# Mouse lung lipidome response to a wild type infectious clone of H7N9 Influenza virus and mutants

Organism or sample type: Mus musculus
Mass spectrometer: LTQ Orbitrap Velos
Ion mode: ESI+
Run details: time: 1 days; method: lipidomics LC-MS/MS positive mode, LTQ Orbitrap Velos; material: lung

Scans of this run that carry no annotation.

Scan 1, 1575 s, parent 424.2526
#peak_mz	intensity
407.3678	616
406.1930	999
389.4290	90
388.3722	64
382.2985	41
380.0988	80
379.2423	513
378.2880	119
377.4120	43
368.3874	54
365.7230	106
364.1555	151
361.2411	157
339.0498	45
336.1938	67
312.3389	50
311.1422	44
307.3488	41
294.1789	48
278.1620	54
276.2299	48
227.1771	44
196.1136	46
194.0417	43
113.1004	46
101.0856	51
100.0915	59
99.0444	63

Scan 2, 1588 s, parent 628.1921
#peak_mz	intensity
611.5062	149
610.5365	214
609.4925	66
593.2107	250
592.4537	70
586.7802	30
583.4428	73
570.5391	27
568.2215	46
565.3923	98
547.4930	46
518.9748	26
505.2258	24
487.7830	30
445.2179	273
444.5246	45
389.1987	23
372.1445	30
371.0988	999
355.1115	211
345.2440	25
342.2664	154
341.3141	617
297.2415	27
281.2244	28
241.1393	24
223.0642	377
207.0112	63

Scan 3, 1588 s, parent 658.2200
#peak_mz	intensity
640.5031	25
595.0789	363
579.1165	26
447.0672	499
446.1198	121
445.1082	136
431.0821	46
391.1423	30
389.1382	25
373.8435	26
373.0567	999
372.0653	371
371.0544	581
357.0282	352
356.0509	149
355.0468	224
298.9967	44
297.0276	33
281.0925	26
224.9833	161
223.9898	93
222.9681	239
208.9956	43
207.9722	32
207.0452	75

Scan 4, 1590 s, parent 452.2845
#peak_mz	intensity
443.8941	48
436.2719	26
435.3891	128
434.1879	481
418.1570	28
416.3108	51
408.0241	28
407.1309	999
394.2398	43
392.2986	96
389.3394	96
367.2059	26
324.1472	20
279.1151	36
239.1682	34
214.0559	21
137.0738	21
122.9834	40
100.0759	26

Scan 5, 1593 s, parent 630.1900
#peak_mz	intensity
613.3132	123
612.3860	289
611.0164	63
595.2181	492
594.2504	91
573.3940	68
531.4733	41
521.4526	37
447.1505	382
446.2870	90
445.3087	152
439.3291	37
392.3698	41
391.2362	81
373.1909	999
372.2198	418
371.1671	426
357.1160	260
356.0541	37
355.1176	119
341.3399	83
317.6546	48
240.8460	40
225.1083	229
224.0056	122
223.0399	325
209.1124	82
206.9193	93

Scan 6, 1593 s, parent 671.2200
#peak_mz	intensity
654.5836	90
653.6104	999
652.6821	220
642.1857	83
639.4677	109
631.6569	84
626.6478	123
625.8258	119
614.4380	186
613.4478	148
612.6514	118
610.8961	134
608.7757	141
607.2388	76
595.3460	108
589.3264	76
585.4016	79
573.5468	867
572.5959	337
546.6553	75
541.4160	169
497.3940	97
483.2433	76
429.7920	115
420.4143	77
399.3558	73
369.2717	114
191.0836	83

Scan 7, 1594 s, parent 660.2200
#peak_mz	intensity
651.1655	62
642.7322	128
641.7747	57
597.1948	389
596.2004	92
581.1067	54
449.1012	389
448.1670	198
447.0955	264
446.2211	56
375.0491	627
374.0866	521
373.0732	999
372.1421	236
371.0878	200
359.1094	227
358.1285	205
357.0348	317
356.0437	110
355.0615	95
227.0096	42
225.9973	54
225.0113	271
224.1178	117
223.0972	155
208.9062	71
208.0342	46
207.1132	45

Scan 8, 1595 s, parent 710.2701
#peak_mz	intensity
701.8483	318
693.4073	257
692.4862	999
691.5854	428
675.5093	364
674.0905	213
668.4988	133
665.4502	712
664.5137	220
651.5414	232
650.4952	177
647.5221	664
635.0886	139
629.6656	148
625.1968	498
623.3142	192
612.6022	197
599.2510	128
593.0070	211
574.4591	300
569.5198	342
537.4231	183
525.2828	899
450.3822	135
445.0748	229
411.4027	144
371.1825	188
222.9688	155

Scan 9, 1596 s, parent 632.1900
#peak_mz	intensity
615.3387	529
614.4373	999
613.5512	406
596.9954	985
587.4964	136
586.6208	161
574.4615	321
569.4900	244
568.6938	232
545.5300	307
544.7196	190
527.4777	152
501.6508	212
491.4683	162
477.2220	160
449.1894	454
447.1427	360
397.3058	141
393.2210	148
392.2949	161
375.1825	322
374.1659	390
373.0619	765
372.1351	176
227.0468	157
225.1190	365
222.9924	360
209.0397	165

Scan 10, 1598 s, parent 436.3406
#peak_mz	intensity
433.3878	39
431.7963	41
425.5155	44
251.0466	97
210.9472	71
189.1808	38
179.1658	36
164.9563	51
149.0223	123
112.9889	39
109.1012	43
100.1118	999
98.9839	324

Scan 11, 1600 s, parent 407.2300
#peak_mz	intensity
295.1022	29
182.9770	201
164.9668	113
136.9721	999
123.1170	24
111.1165	833
109.1013	27
108.9773	90
106.9617	45

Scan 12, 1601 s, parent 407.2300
#peak_mz	intensity
389.2921	63
295.7469	34
295.0460	999
276.9792	249
182.8901	101
166.9346	21
164.9151	22
111.0647	72

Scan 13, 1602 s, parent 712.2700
#peak_mz	intensity
695.4938	100
694.4634	999
684.5126	162
667.6294	133
656.5646	97
654.5330	134
649.6644	227
631.5769	156
627.3136	114
625.3888	208
614.6255	353
613.6096	115
609.4659	78
591.8936	75
582.4758	73
576.2927	81
571.4917	163
570.5178	181
531.4988	71
527.4591	172
509.4571	78
488.3900	66
460.2190	86
457.4493	99
450.4710	70
424.4178	113
371.2278	89
305.1532	72

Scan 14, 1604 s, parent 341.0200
#peak_mz	intensity
326.0015	241
325.0495	158
324.3099	149
323.2896	614
322.3324	116
312.3015	73
305.3134	112
299.2788	343
296.2021	100
286.1099	73
285.2516	999
283.2261	112
281.2086	579
280.3201	94
267.2864	507
263.2998	66
253.1206	151
249.3087	99
193.2156	76
185.1996	59
151.1436	95
139.1039	77
137.1413	156
123.0648	184
111.1440	121
109.1215	251
99.1237	61
95.1136	252

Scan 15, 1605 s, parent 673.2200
#peak_mz	intensity
656.4785	493
655.5294	999
654.7624	268
638.5138	577
637.4469	192
628.5419	188
615.5221	95
614.7513	169
613.5531	98
612.7412	103
609.8932	145
588.2273	88
585.4787	116
578.2274	93
575.5958	258
574.5909	159
573.5099	128
532.5138	97
486.2015	96
485.4633	145
484.4848	108
467.4087	127
459.4920	148
443.8048	107
400.3380	198
399.3062	260
389.0203	84
381.3007	115

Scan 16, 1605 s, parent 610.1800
#peak_mz	intensity
489.0537	32
418.9941	54
415.0351	104
400.9832	93
355.0685	999
344.9744	28
299.0606	155
285.0085	161
281.0502	120
266.9989	24
239.0941	115
221.0834	238
184.0723	29
167.0548	30
149.0442	112

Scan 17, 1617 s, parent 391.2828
#peak_mz	intensity
373.2078	72
307.1339	26
289.0682	85
279.0921	999
275.1411	27
260.9704	601
251.0657	67
247.1244	34
233.0780	208
166.9818	190
148.9431	924
141.0383	107
113.0285	543
99.1058	47
85.0940	106
71.0254	190

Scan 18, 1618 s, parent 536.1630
#peak_mz	intensity
415.0352	379
359.0275	141
355.0671	26
344.9750	267
341.0164	98
326.9647	60
299.0607	999
281.0502	774
239.0941	72
225.0421	49
223.0625	102
221.0834	121
167.0547	150
149.0443	590
147.0650	34

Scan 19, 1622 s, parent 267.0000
#peak_mz	intensity
250.1825	78
249.2021	999
231.1750	178
225.1830	77
224.1392	57
221.1894	185
215.1082	42
211.1548	328
209.2052	81
207.1739	113
205.1995	51
203.2356	65
193.1583	65
191.1107	54
179.2155	62
169.0627	120
163.1079	52
161.1463	59
155.0699	67
151.0843	53
139.0946	39
137.0888	38
133.1514	55
127.1042	49
123.1363	77
121.1445	36
111.1528	52
99.0121	57

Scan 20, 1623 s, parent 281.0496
#peak_mz	intensity
264.1509	118
263.1821	999
262.2513	40
253.2676	81
245.2027	242
239.0983	42
235.1502	107
223.2018	58
221.0718	234
220.1608	37
207.1508	67
205.2322	46
199.1258	23
185.1950	28
183.2114	62
179.1221	51
169.0745	21
166.8551	55
161.0234	30
155.1336	47
153.1656	27
151.1997	50
149.1260	37
137.0629	26
125.1259	36
123.1116	87
113.0233	29
111.1390	26

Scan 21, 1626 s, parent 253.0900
#peak_mz	intensity
235.9475	26
235.1166	843
225.1927	81
217.1524	206
210.9643	999
207.1767	134
197.1413	124
194.9821	494
194.0804	44
193.0033	201
183.0574	41
179.0669	54
177.1081	50
174.9653	26
169.1778	69
165.1888	38
157.1382	49
155.0648	35
153.1247	30
151.0448	56
141.0523	37
137.1373	53
123.1047	57
121.1495	22
111.1423	54
109.0117	29
100.1305	49
59.0703	213

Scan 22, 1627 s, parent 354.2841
#peak_mz	intensity
337.1888	346
336.3255	94
309.0908	46
266.9248	109
175.0200	718
103.0634	999

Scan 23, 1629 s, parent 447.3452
#peak_mz	intensity
432.0494	39
431.1496	999
430.4276	122
429.3831	232
402.4588	72
401.7802	52
387.2440	37
384.2937	35
343.1201	41
335.9474	22
335.1203	146
307.1807	311
289.1653	662
287.2941	33
279.2657	31
167.0415	62
149.0452	59
141.1034	566
85.1155	139

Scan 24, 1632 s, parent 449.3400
#peak_mz	intensity
436.3976	57
433.2511	323
432.3456	350
431.3235	999
417.4019	89
413.4078	169
407.0410	56
404.2991	320
393.2094	346
391.3032	189
390.6512	94
389.3402	247
387.3232	110
377.2872	55
374.9369	78
364.3626	67
361.1747	52
337.2648	77
309.1605	54
293.3355	62
291.1811	83
290.2170	70
279.2618	76
277.1328	66
255.0989	54
195.0326	75
151.0112	52
141.1430	55

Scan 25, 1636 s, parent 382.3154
#peak_mz	intensity
365.2618	121
364.3236	423
350.4244	26
346.2560	34
341.2010	135
339.0911	38
337.3260	351
336.2878	26
325.1088	21
324.3269	40
323.2306	475
320.2971	27
319.2482	52
311.2602	36
284.2129	27
269.3171	21
250.2548	26
220.2538	24
175.0367	406
103.0434	999
100.1311	30

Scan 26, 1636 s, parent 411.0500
#peak_mz	intensity
329.2418	186
217.0172	999
104.9919	24

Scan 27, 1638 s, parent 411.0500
#peak_mz	intensity
393.1396	90
392.3730	28
379.3253	22
355.1617	68
351.2524	22
329.2352	152
216.9350	999

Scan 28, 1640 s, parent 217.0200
#peak_mz	intensity
200.1748	146
199.1556	999
198.2469	27
189.1398	136
176.0697	695
174.9366	34
174.0964	22
173.1205	607
171.8033	27
170.9312	32
161.0371	24
158.0257	189
157.0880	877
154.9580	587
149.1655	55
147.0365	113
145.1174	42
142.1541	122
135.1123	28
129.8970	44
128.9662	86
128.0041	32
115.1497	51
114.0553	23
111.0748	64

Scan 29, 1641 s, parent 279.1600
#peak_mz	intensity
261.1449	444
251.2266	28
243.2546	83
237.0603	28
233.2098	33
223.0313	37
221.1515	26
219.1013	51
205.0115	999
203.2129	23
167.0000	104
165.1796	21
162.8913	28
151.0964	26
149.0096	227
123.0846	22

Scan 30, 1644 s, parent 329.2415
#peak_mz	intensity
312.2336	68
311.1289	351
293.0988	32
287.0936	42
285.1548	24
284.2014	77
283.0442	24
271.2250	22
269.2872	98
265.2972	20
255.1007	143
252.9293	999
251.0212	558
250.1829	25
239.1784	29
209.2213	40
197.1310	53
195.1882	34
187.1748	47
183.1377	29
181.2126	29
177.0455	59
174.9699	141
138.1302	22
137.1304	59
123.0765	29
99.0541	23

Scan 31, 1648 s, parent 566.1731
#peak_mz	intensity
549.3456	292
548.3862	922
547.4619	216
531.4114	70
530.4431	92
521.5167	408
520.8838	445
510.2843	62
508.3296	78
506.7843	61
506.0671	169
503.3797	400
485.3960	115
475.4341	75
468.4286	92
467.3723	173
461.1042	67
436.4914	77
411.2540	999
372.0683	257
336.3036	58
332.0791	59
299.1489	132
297.0380	113
281.1070	117
253.1880	87
183.9636	116
121.1201	63

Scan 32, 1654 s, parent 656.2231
#peak_mz	intensity
639.4958	75
638.5595	167
637.5825	35
624.5372	21
611.6036	65
610.5883	24
600.3598	42
598.4231	35
593.3149	231
592.6920	46
575.5541	25
558.6050	23
557.5129	39
519.3559	34
462.3593	25
445.1071	349
429.1632	47
389.2568	29
371.9794	47
371.0795	999
355.0518	382
333.2941	32
297.1216	40
267.1798	28
223.0281	251
207.0446	60

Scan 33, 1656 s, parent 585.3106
#peak_mz	intensity
568.3217	246
567.2723	999
551.4833	79
549.4633	96
548.7240	89
540.6202	163
527.3250	277
525.3623	191
524.3216	78
522.3703	370
511.3138	137
509.1381	216
504.3390	151
500.2971	75
497.9071	98
497.1805	112
486.3622	147
467.2087	118
458.6525	110
395.4691	151
341.2050	83
337.3114	112
323.0917	101
311.3748	132
309.2715	90
278.9740	90
265.1822	76
194.9945	780

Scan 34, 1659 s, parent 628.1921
#peak_mz	intensity
611.4766	191
610.5082	400
609.5630	158
598.6005	76
593.6956	61
592.4132	68
584.4604	65
583.4828	155
570.3766	151
569.5377	88
568.3513	106
567.4149	74
565.6125	313
563.7897	71
547.5572	197
543.1075	69
528.7653	78
497.3993	61
490.4525	70
439.3364	62
435.4757	57
433.4986	84
371.2389	97
342.2924	217
341.3319	999
325.1971	66
269.1727	103
223.0219	58

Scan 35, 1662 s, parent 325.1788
#peak_mz	intensity
325.1790	999
95.0852	6

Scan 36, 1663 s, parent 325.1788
#peak_mz	intensity
308.1484	82
307.1557	999
293.2046	61
289.2651	100
283.1658	54
281.1779	47
280.1683	108
279.1376	104
269.1540	29
267.1824	114
266.1599	24
265.1023	100
251.1464	37
241.0308	28
237.1769	24
227.2308	46
209.1306	68
207.0402	33
193.1681	53
185.0694	26
182.9649	26
177.0426	31
165.0318	29
151.1431	40
137.0673	24
125.0428	24
123.0665	43
109.1066	24

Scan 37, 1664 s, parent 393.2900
#peak_mz	intensity
384.3741	30
376.3519	64
375.3046	377
357.3091	39
351.4181	30
349.4109	31
348.3759	40
347.3812	32
335.3585	40
333.3448	87
305.3014	33
296.0540	31
281.1119	999
280.1453	564
279.1495	104
263.1534	151
262.1797	154
261.2631	82
239.2859	73
193.2416	59
169.0326	87
168.0376	123
167.0156	98
154.9774	239
151.0367	441
150.0313	667
148.9500	665
114.1304	202

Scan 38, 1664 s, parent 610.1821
#peak_mz	intensity
418.9927	151
415.0354	77
400.9831	230
355.0686	891
344.9749	131
339.0384	24
326.9637	29
324.2271	21
299.0606	398
285.0086	999
283.2613	30
281.0505	292
268.9781	36
266.9982	116
239.0939	266
225.0424	57
221.0834	486
184.0720	39
167.0551	81
149.0443	427
100.1119	41

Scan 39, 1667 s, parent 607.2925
#peak_mz	intensity
589.4907	45
413.9724	54
413.2462	999
323.2158	256
216.9276	137

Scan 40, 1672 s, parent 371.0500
#peak_mz	intensity
355.0092	674
353.1452	304
352.1952	59
328.9656	999
326.2223	39
325.1457	51
313.1835	34
312.3051	27
311.0869	171
295.0085	108
286.9373	31
283.1295	27
269.0496	45
268.2544	30
259.2306	350
241.0953	129
237.0220	28
195.0094	246
146.9734	97
128.9710	100
111.0009	23

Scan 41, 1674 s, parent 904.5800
#peak_mz	intensity
887.8162	532
886.6910	575
885.8951	98
872.6606	118
868.8593	149
856.5371	97
846.3947	179
845.5510	230
844.5879	144
842.4161	85
841.5887	183
836.8643	95
820.5122	118
819.4734	360
818.6235	301
817.5835	999
800.6385	222
786.2583	120
754.7712	143
729.7076	87
719.7721	290
621.2843	97
620.0472	150
605.6516	94
574.3093	85
559.6194	103
539.3532	107
527.3783	87

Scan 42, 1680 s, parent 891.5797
#peak_mz	intensity
874.4470	91
873.6053	999
861.6683	395
855.3041	94
834.6871	93
833.5341	270
832.5499	99
831.3795	145
806.5554	238
804.0680	221
785.9987	92
770.7322	120
755.6376	119
742.6555	119
706.5232	787
630.1434	94
622.5499	99
617.5994	107
607.3922	193
606.3130	124
580.5515	129
552.4085	106
524.4101	273
506.3470	273
496.3437	88
468.2093	128
409.4485	96
219.2093	146

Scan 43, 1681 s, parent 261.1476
#peak_mz	intensity
244.2200	116
243.1793	999
225.2207	85
219.1432	164
218.0590	23
216.0699	72
215.1206	62
203.1543	29
202.0979	76
201.1369	128
199.2117	66
197.2535	50
193.2161	38
189.1666	72
187.1036	80
181.1069	34
177.0767	59
173.0965	42
170.0092	52
163.1674	38
152.0881	33
151.0011	58
141.9375	23
137.0967	113
133.0601	25
127.1241	43
123.0683	45
111.1350	34

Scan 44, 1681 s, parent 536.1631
#peak_mz	intensity
415.0349	169
359.0275	148
355.0677	28
344.9749	352
341.0160	84
326.9644	96
299.0606	999
281.0500	778
239.0936	62
225.0419	89
223.0626	69
221.0835	135
167.0547	170
149.0442	684
147.0653	32

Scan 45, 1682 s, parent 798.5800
#peak_mz	intensity
782.7623	47
773.2754	53
639.4965	58
495.1666	44
487.0549	44
477.8061	49
407.1056	52
379.2064	48
350.9909	41
350.9586	46
340.9867	42
313.2675	73
233.0245	45
207.9979	88
192.8621	40
188.0934	45
184.0724	999
100.1117	86

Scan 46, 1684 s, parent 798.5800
#peak_mz	intensity
781.3640	202
780.5559	999
763.6331	95
762.4844	230
742.5607	77
740.7361	129
739.5325	112
737.5853	77
735.4771	87
716.7467	81
713.3137	113
711.4181	129
700.5723	143
682.8147	97
658.5081	81
657.6520	550
655.6960	77
639.6318	68
613.6027	711
604.4208	111
515.1691	84
514.3086	69
435.3010	75
417.2580	134
409.2418	85
327.2844	97
313.2644	89
184.0747	92

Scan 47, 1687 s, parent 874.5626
#peak_mz	intensity
857.7136	116
856.5431	460
842.6927	170
838.6265	183
832.4611	51
829.4607	39
824.6583	345
816.5367	43
815.6069	107
814.6920	49
792.3551	45
790.3878	42
788.3330	72
787.5184	286
769.5563	42
756.4672	52
754.4922	67
716.5884	182
707.7448	40
698.6605	61
690.3982	42
689.6161	999
662.4075	46
601.5015	56
592.3746	54
590.2544	73
463.3579	45
183.9676	57

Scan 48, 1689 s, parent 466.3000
#peak_mz	intensity
458.3302	32
449.2849	338
448.3488	999
447.5475	112
434.4803	27
430.4205	110
422.3201	69
421.3537	651
420.3920	52
408.3775	78
406.3215	89
404.2092	26
403.2192	204
388.4089	54
385.3354	26
378.3577	29
368.6861	42
367.2488	26
366.4288	24
329.3079	24
312.3698	145
280.2133	23
278.1708	45
194.1021	25
163.0636	27
157.1250	35
123.1368	41
109.1012	25

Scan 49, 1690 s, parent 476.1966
#peak_mz	intensity
459.2904	999
458.5369	361
457.4714	74
443.2155	126
431.2832	75
420.2943	41
418.3634	24
413.3137	87
370.0663	26
369.1631	361
346.3501	44
295.1213	51
221.1282	76
169.0086	21

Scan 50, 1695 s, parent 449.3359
#peak_mz	intensity
433.0725	360
432.1980	208
431.3417	999
430.0177	38
421.5039	36
414.3640	39
413.3202	103
405.3289	41
404.4089	229
393.3039	81
392.3535	46
391.2830	219
390.3235	72
389.3024	405
386.3483	130
375.4597	43
364.1130	52
347.3752	50
344.8760	62
309.3593	115
293.2176	45
291.0891	73
285.0565	37
279.3246	65
251.1598	36
239.0138	53
123.1612	47
99.0858	58

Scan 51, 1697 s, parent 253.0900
#peak_mz	intensity
235.2104	999
225.1996	54
217.2777	275
211.0333	781
210.2104	35
207.1562	116
197.1075	65
196.0161	26
195.0020	639
193.0334	107
181.1895	33
178.9805	22
174.9926	36
169.0833	75
167.0814	32
151.1170	23
149.0041	37
147.1873	27
141.1357	34
137.1220	23
125.0848	23
97.0953	20
59.0538	310
